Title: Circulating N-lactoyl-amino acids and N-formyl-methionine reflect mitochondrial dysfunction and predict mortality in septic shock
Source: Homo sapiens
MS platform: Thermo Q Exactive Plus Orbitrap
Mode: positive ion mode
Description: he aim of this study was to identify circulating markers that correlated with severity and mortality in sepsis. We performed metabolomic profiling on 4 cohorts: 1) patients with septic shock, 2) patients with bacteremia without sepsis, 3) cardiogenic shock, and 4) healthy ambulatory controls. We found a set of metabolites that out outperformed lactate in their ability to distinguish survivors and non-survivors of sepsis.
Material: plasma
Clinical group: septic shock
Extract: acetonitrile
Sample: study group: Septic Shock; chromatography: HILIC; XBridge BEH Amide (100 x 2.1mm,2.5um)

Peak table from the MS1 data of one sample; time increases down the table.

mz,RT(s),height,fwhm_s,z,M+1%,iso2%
835.914,258,2.3e5,7,1,30,-
132.152,258,1.6e5,8,-,-,-
435.028,258,1.5e5,5,-,-,-
154.084,258,1.4e5,7,-,-,-
314.181,258,9.6e4,5,-,-,-
898.935,258,6.7e4,5,-,-,-
197.001,258,6.4e4,14,-,-,-
630.348,258,6.2e4,6,-,-,-
150.077,258,5.3e4,8,-,-,-
402.285,258,4.2e4,7,-,-,-
115.087,259,8.8e5,10,1,6,-
230.139,259,6.3e5,9,1,10,-
187.058,259,2.1e5,12,-,-,-
132.066,259,1.9e5,8,-,-,-
90.055,259,1.7e5,10,-,-,-
277.105,259,1.6e5,10,-,-,-
640.369,259,1.5e5,6,-,-,-
86.427,259,1.4e5,5,-,-,-
380.095,259,1.4e5,5,-,-,-
255.123,259,1.1e5,5,-,-,-
963.912,259,9.8e4,5,-,-,-
190.155,259,9.4e4,5,-,-,-
176.030,259,6.6e4,10,-,-,-
88.431,259,6.4e4,5,-,-,-
111.055,259,6.1e4,18,-,-,-
93.065,259,5.5e4,11,-,-,-
301.117,259,5.2e4,12,-,-,-
195.121,259,4.6e4,24,-,-,-
159.149,260,5.5e5,10,1,9,-
245.077,260,4.7e5,7,-,-,-
576.106,260,4.2e5,7,1,23,-
519.088,260,2.8e5,7,-,-,-
263.139,260,2.5e5,7,-,-,-
629.497,260,2.3e5,6,2,42,-
270.155,260,1.9e5,5,-,-,-
618.385,260,1.7e5,10,1,41,-
253.128,260,1.4e5,5,-,-,-
279.156,260,1.4e5,10,-,-,-
196.060,260,1.4e5,5,-,-,-
209.056,260,1.2e5,7,-,-,-
121.029,260,9.6e4,5,-,-,-
255.134,260,9.1e4,5,-,-,-
598.088,260,8.8e4,6,-,-,-
582.126,260,7.7e4,5,-,-,-
224.101,260,6.4e4,10,-,-,-
192.102,260,6.2e4,6,-,-,-
295.152,260,5.2e4,11,-,-,-
125.004,260,5.2e4,5,-,-,-
306.137,260,5.2e4,5,-,-,-
219.080,260,4.6e4,10,-,-,-
368.048,260,4.2e4,5,-,-,-
242.068,261,6.1e5,7,2,18,-
396.043,261,3.4e5,8,-,-,-
364.098,261,3.1e5,6,-,-,-
89.071,261,2.1e5,7,-,-,-
931.897,261,1.4e5,6,-,-,-
374.035,261,1.1e5,7,-,-,-
386.080,261,9.6e4,5,-,-,-
126.012,261,5.5e4,5,-,-,-
302.196,261,4.4e4,6,-,-,-
111.053,262,8.8e5,7,-,-,-
171.017,262,6.0e5,7,-,-,-
244.064,262,5.8e5,6,-,-,-
374.153,262,5.2e5,5,-,-,-
88.076,262,4.8e5,17,-,-,-
116.034,262,3.1e5,7,-,-,-
287.096,262,2.8e5,5,-,-,-
289.060,262,1.6e5,5,-,-,-
134.058,262,1.6e5,6,-,-,-
115.050,262,1.5e5,10,-,-,-
72.081,262,1.5e5,10,-,-,-
304.187,262,1.1e5,6,-,-,-
289.041,262,1.0e5,10,-,-,-
558.290,262,1.0e5,10,-,-,-
304.150,262,1.0e5,5,-,-,-
314.123,262,9.3e4,7,-,-,-
546.254,262,9.0e4,6,-,-,-
561.073,262,8.9e4,12,-,-,-
177.025,262,8.4e4,7,-,-,-
473.064,262,8.4e4,5,-,-,-
134.118,262,7.5e4,18,-,-,-
96.081,262,6.4e4,6,-,-,-
203.116,262,6.2e4,10,-,-,-
210.021,262,5.7e4,6,-,-,-
173.015,262,5.5e4,5,-,-,-
551.210,262,5.4e4,6,-,-,-
563.070,262,4.4e4,7,-,-,-
200.128,262,4.3e4,6,-,-,-
268.090,264,1.2e6,6,1,9,-
122.081,264,1.0e6,8,-,-,-
258.074,264,6.3e5,5,-,-,-
209.102,264,3.1e5,5,-,-,-
87.055,264,2.8e5,11,-,-,-
432.047,264,2.8e5,8,1,16,64
284.064,264,2.7e5,7,-,-,-
606.348,264,2.6e5,6,1,27,-
632.400,264,2.3e5,6,1,30,-
129.066,264,1.7e5,34,-,-,-
615.374,264,1.3e5,7,-,-,-
264.155,264,1.1e5,8,-,-,-
616.370,264,9.6e4,6,-,-,-
159.113,264,9.5e4,7,-,-,-
385.310,264,8.7e4,6,-,-,-
247.106,264,8.7e4,6,-,-,-
137.069,264,8.6e4,25,-,-,-
243.134,264,7.9e4,8,-,-,-
89.035,264,7.7e4,12,-,-,-
400.143,264,7.4e4,5,-,-,-
563.246,264,6.7e4,7,-,-,-
301.096,265,8.8e5,5,1,9,-
152.071,265,5.5e5,8,1,10,-
80.050,265,4.7e5,14,-,-,-
135.044,265,2.8e5,6,-,-,-
277.097,265,2.1e5,6,-,-,-
240.084,265,1.9e5,5,-,-,-
413.018,265,1.7e5,7,-,-,-
637.356,265,1.6e5,7,1,56,-
268.062,265,1.5e5,12,-,-,-
274.165,265,1.3e5,6,-,-,-
746.468,265,1.3e5,6,-,-,-
279.134,265,1.1e5,5,-,-,-
200.997,265,9.7e4,25,-,-,-
98.071,265,8.8e4,24,-,-,-
293.136,265,8.5e4,7,-,-,-
200.092,265,7.8e4,8,-,-,-
249.110,265,6.9e4,5,-,-,-
659.337,265,6.5e4,6,-,-,-
350.078,265,5.7e4,6,-,-,-
480.187,265,4.3e4,6,-,-,-
110.060,265,4.3e4,12,-,-,-
199.063,266,1.1e6,6,-,-,-
221.092,266,4.0e5,7,-,-,-
87.094,266,2.7e5,6,-,-,-
906.940,266,2.3e5,5,-,-,-
291.191,266,2.0e5,5,-,-,-
132.051,266,2.0e5,6,-,-,-
228.994,266,2.0e5,8,-,-,-
132.119,266,1.6e5,6,-,-,-
283.033,266,1.4e5,6,-,-,-
262.140,266,1.2e5,6,-,-,-
243.074,266,1.0e5,10,-,-,-
158.081,266,9.9e4,6,-,-,-
115.075,266,9.7e4,6,-,-,-
348.238,266,9.3e4,6,-,-,-
434.999,266,6.6e4,5,-,-,-
237.087,266,6.4e4,5,-,-,-
382.071,266,6.0e4,7,-,-,-
224.095,266,5.8e4,31,-,-,-
157.975,266,5.0e4,17,-,-,-
176.066,267,1.1e6,7,1,7,-
221.045,267,1.1e6,6,-,-,-
132.107,267,9.4e5,7,-,-,-
132.097,267,8.8e5,7,-,-,-
176.092,267,6.9e5,5,-,-,-
188.128,267,4.2e5,5,-,-,-
288.101,267,2.8e5,5,-,-,-
132.110,267,2.2e5,7,-,-,-
132.152,267,2.0e5,8,-,-,-
275.124,267,1.9e5,6,-,-,-
197.078,267,1.7e5,5,-,-,-
198.074,267,1.6e5,6,-,-,-
237.019,267,1.5e5,5,-,-,-
156.065,267,1.5e5,6,-,-,-
260.070,267,1.4e5,6,-,-,-
337.176,267,1.2e5,7,-,-,-
297.106,267,1.2e5,6,-,-,-
392.095,267,1.1e5,4,-,-,-
174.050,267,1.1e5,5,-,-,-
82.065,267,9.7e4,6,-,-,-
329.142,267,9.4e4,7,-,-,-
131.083,267,8.9e4,7,-,-,-
152.068,267,8.4e4,6,-,-,-
174.076,267,7.4e4,8,-,-,-
219.134,267,6.5e4,8,-,-,-
97.065,267,6.3e4,8,-,-,-
127.050,267,5.7e4,17,-,-,-
171.113,267,5.7e4,13,-,-,-
241.117,267,5.3e4,11,-,-,-
146.980,267,5.2e4,25,-,-,-
117.066,267,4.7e4,17,-,-,-
104.103,268,1.0e6,5,-,-,-
104.103,268,9.8e5,5,-,-,-
370.085,268,7.4e5,6,1,13,-
194.079,268,7.3e5,7,-,-,-
392.067,268,5.2e5,7,-,-,-
148.097,268,5.0e5,7,-,-,-
104.101,268,4.5e5,5,-,-,-
129.102,268,3.2e5,7,-,-,-
353.192,268,2.0e5,7,-,-,-
104.100,268,1.7e5,6,-,-,-
157.072,268,1.7e5,5,-,-,-
179.054,268,1.2e5,5,-,-,-
234.024,268,8.7e4,8,-,-,-
189.123,268,7.7e4,10,-,-,-
330.098,268,4.3e4,21,-,-,-
222.097,269,5.1e5,7,1,8,-
143.032,269,4.0e5,5,-,-,-
165.013,269,4.0e5,6,-,-,-
208.094,269,2.1e5,6,-,-,-
198.974,269,1.3e5,5,-,-,-
324.080,269,1.3e5,5,-,-,-
248.626,269,9.3e4,11,-,-,-
576.201,269,7.1e4,8,-,-,-
408.041,269,6.0e4,6,-,-,-
470.095,269,6.0e4,6,-,-,-
127.087,269,4.3e4,20,-,-,-
162.076,271,8.5e5,6,-,-,-
204.087,271,7.4e5,8,1,12,-
243.183,271,6.6e5,6,-,-,-
206.040,271,4.6e5,5,-,-,-
128.071,271,4.3e5,10,-,-,-
186.076,271,2.9e5,8,-,-,-
538.149,271,2.7e5,10,1,30,-
148.114,271,2.4e5,11,-,-,-
138.055,271,2.2e5,8,-,-,-
245.180,271,2.0e5,7,-,-,-
80.948,271,2.0e5,12,-,-,-
430.161,271,1.5e5,33,-,-,-
492.143,271,1.3e5,8,-,-,-
415.114,271,1.3e5,4,-,-,-
116.107,271,9.9e4,11,-,-,-
592.369,271,9.2e4,5,-,-,-
76.039,271,7.1e4,10,-,-,-
82.945,271,7.0e4,12,-,-,-
147.118,271,6.6e4,10,-,-,-
96.044,271,5.9e4,16,-,-,-
585.270,271,5.8e4,5,-,-,-
279.031,271,5.7e4,6,-,-,-
203.053,271,4.5e4,10,-,-,-
260.053,272,1.0e6,7,1,8,7
121.040,272,3.2e5,6,-,-,-
128.954,272,2.6e5,8,-,-,-
306.002,272,2.3e5,6,-,-,-
277.176,272,2.1e5,5,-,-,-
284.020,272,1.1e5,6,-,-,-
126.055,272,9.8e4,12,-,-,-
215.064,272,9.0e4,7,-,-,-
103.530,272,9.0e4,10,-,-,-
93.045,272,8.2e4,6,-,-,-
140.047,272,7.8e4,6,-,-,-
120.102,272,7.2e4,5,-,-,-
144.928,272,6.8e4,7,-,-,-
375.098,272,5.8e4,6,-,-,-
95.060,272,4.8e4,10,-,-,-
235.071,272,4.7e4,6,-,-,-
446.135,272,4.3e4,12,-,-,-
162.014,273,9.8e5,5,-,-,-
158.118,273,7.9e5,7,-,-,-
154.047,273,5.0e5,5,-,-,-
132.066,273,4.6e5,6,-,-,-
194.022,273,3.7e5,5,-,-,-
144.066,273,3.1e5,8,-,-,-
359.124,273,2.0e5,21,-,-,-
243.139,273,1.8e5,6,-,-,-
175.071,273,1.7e5,5,-,-,-
217.118,273,1.6e5,6,-,-,-
261.217,273,1.5e5,6,-,-,-
239.100,273,1.3e5,5,-,-,-
104.689,273,9.0e4,8,-,-,-
167.082,273,7.3e4,5,-,-,-
234.087,273,6.3e4,10,-,-,-
72.044,273,5.4e4,25,-,-,-
246.095,274,1.0e6,5,-,-,-
510.261,274,7.6e5,8,1,29,-
508.139,274,4.2e5,5,1,28,-
102.055,274,4.1e5,8,-,-,-
200.128,274,1.3e5,18,-,-,-
87.026,274,1.1e5,5,-,-,-
161.063,274,9.7e4,5,-,-,-
283.140,274,9.3e4,5,-,-,-
457.161,274,9.1e4,5,-,-,-
106.048,274,8.9e4,7,-,-,-
220.151,274,8.9e4,6,-,-,-
302.196,274,8.2e4,5,-,-,-
390.009,275,8.0e5,5,-,-,-
561.073,275,6.0e5,5,-,-,-
440.007,275,5.3e5,5,1,18,-
262.038,275,4.9e5,10,-,-,-
433.999,275,3.8e5,4,-,-,-
563.070,275,2.1e5,5,-,-,-
511.102,275,1.7e5,11,-,-,-
392.046,275,7.4e4,11,-,-,-
743.177,277,1.0e6,7,2,80,-
898.150,277,9.4e5,4,1,51,23
491.114,277,9.1e5,5,-,-,-
984.241,277,6.5e5,4,-,-,-
126.012,277,3.3e5,8,-,-,-
324.058,277,3.2e5,5,-,-,-
258.024,277,3.1e5,6,-,-,-
772.155,277,3.0e5,5,-,-,-
167.027,277,2.2e5,7,-,-,-
532.094,277,1.8e5,8,2,80,-
184.528,277,1.3e5,8,-,-,-
920.131,277,1.2e5,8,-,-,-
352.053,277,1.2e5,7,-,-,-
485.124,277,1.1e5,8,-,-,-
85.089,277,9.9e4,5,-,-,-
392.005,277,9.9e4,8,-,-,-
585.117,277,8.5e4,7,-,-,-
118.079,278,1.0e6,8,-,-,-
961.257,278,8.3e5,5,1,36,23
732.186,278,7.5e5,5,2,70,-
627.340,278,7.2e5,7,1,32,-
983.240,278,6.3e5,5,-,-,-
118.078,278,5.3e5,5,-,-,-
118.100,278,5.2e5,5,-,-,-
224.115,278,4.7e5,8,-,-,-
125.004,278,4.0e5,7,-,-,-
338.236,278,3.6e5,6,-,-,-
156.022,278,2.6e5,6,-,-,-
117.389,278,2.5e5,5,-,-,-
258.144,278,2.5e5,6,-,-,-
118.790,278,2.4e5,5,-,-,-
876.166,278,2.0e5,6,-,-,-
751.163,278,2.0e5,5,-,-,-
183.033,278,1.6e5,7,-,-,-
368.048,278,1.5e5,7,-,-,-
700.632,278,1.4e5,6,-,-,-
471.560,278,1.3e5,6,-,-,-
463.805,278,1.2e5,6,-,-,-
112.021,278,1.1e5,6,-,-,-
73.076,278,6.7e4,27,-,-,-
352.244,279,1.0e6,5,-,-,-
283.163,279,7.1e5,6,-,-,-
236.162,279,5.9e5,6,-,-,-
247.202,279,4.7e5,8,-,-,-
260.149,279,1.6e5,6,-,-,-
246.134,279,1.1e5,6,-,-,-
118.799,279,9.4e4,11,-,-,-
751.664,279,7.7e4,5,-,-,-
87.046,279,6.5e4,11,-,-,-
294.213,280,3.8e5,7,-,-,-
81.053,280,4.9e4,19,-,-,-
503.615,281,5.0e5,11,1,30,-
201.984,281,3.3e5,5,-,-,-
74.096,281,3.1e5,32,-,-,-
611.345,281,2.2e5,8,1,61,-
317.207,281,2.0e5,6,-,-,-
166.084,281,2.0e5,6,-,-,-
328.139,281,1.1e5,10,-,-,-
88.076,283,4.1e5,13,-,-,-
190.107,283,3.2e5,7,-,-,-
129.102,283,1.6e5,8,-,-,-
708.135,284,9.0e5,5,1,31,-
118.130,284,6.0e5,10,-,-,-
605.625,284,5.0e5,6,2,54,-
178.086,284,5.0e5,6,-,-,-
202.155,284,4.3e5,6,-,-,-
98.096,284,4.1e5,6,-,-,-
418.068,284,3.6e5,7,1,22,76
708.637,284,2.3e5,5,2,120,-
686.154,284,1.8e5,6,-,-,-
913.156,284,1.8e5,5,-,-,-
506.112,284,8.4e4,5,-,-,-
499.132,284,7.1e4,5,-,-,-
177.134,285,1.1e6,6,-,-,-
91.054,285,4.6e5,4,-,-,-
128.107,285,1.8e5,8,-,-,-
226.045,285,1.5e5,5,-,-,-
183.124,285,5.6e4,7,-,-,-
293.057,286,9.6e5,7,1,12,-
244.079,286,7.9e5,8,1,10,-
228.010,286,5.8e5,7,-,-,-
271.075,286,5.6e5,8,-,-,-
427.023,286,5.1e5,6,-,-,-
258.108,286,4.8e5,5,-,-,-
433.031,286,3.7e5,7,-,-,-
307.026,286,3.7e5,6,-,-,-
126.066,286,3.0e5,6,-,-,-
233.063,286,2.6e5,8,-,-,-
799.110,286,2.5e5,5,-,-,-
402.077,286,2.3e5,5,-,-,-
94.065,286,1.8e5,8,-,-,-
408.098,286,1.8e5,7,-,-,-
251.196,286,1.7e5,5,-,-,-
148.114,286,1.6e5,6,-,-,-
309.030,286,1.4e5,7,-,-,-
299.067,286,1.3e5,5,-,-,-
386.116,286,1.1e5,18,-,-,-
185.005,286,8.5e4,5,-,-,-
616.070,286,8.1e4,5,-,-,-
172.083,286,8.1e4,5,-,-,-
184.047,286,8.0e4,9,-,-,-
201.160,286,7.7e4,7,-,-,-
207.059,286,7.3e4,9,-,-,-
350.120,286,6.8e4,9,-,-,-
202.119,286,6.3e4,6,-,-,-
326.087,286,5.9e4,8,-,-,-
91.054,287,1.1e6,5,-,-,-
95.049,287,5.7e5,6,-,-,-
375.140,287,5.5e5,6,1,11,-
204.063,287,4.3e5,6,-,-,-
390.105,287,4.2e5,4,-,-,-
539.187,287,4.1e5,5,-,-,-
407.075,287,3.9e5,5,-,-,-
118.066,287,3.7e5,7,-,-,-
190.026,287,3.4e5,5,-,-,-
396.069,287,3.1e5,6,-,-,-
168.044,287,2.6e5,6,-,-,-
183.078,287,2.5e5,6,-,-,-
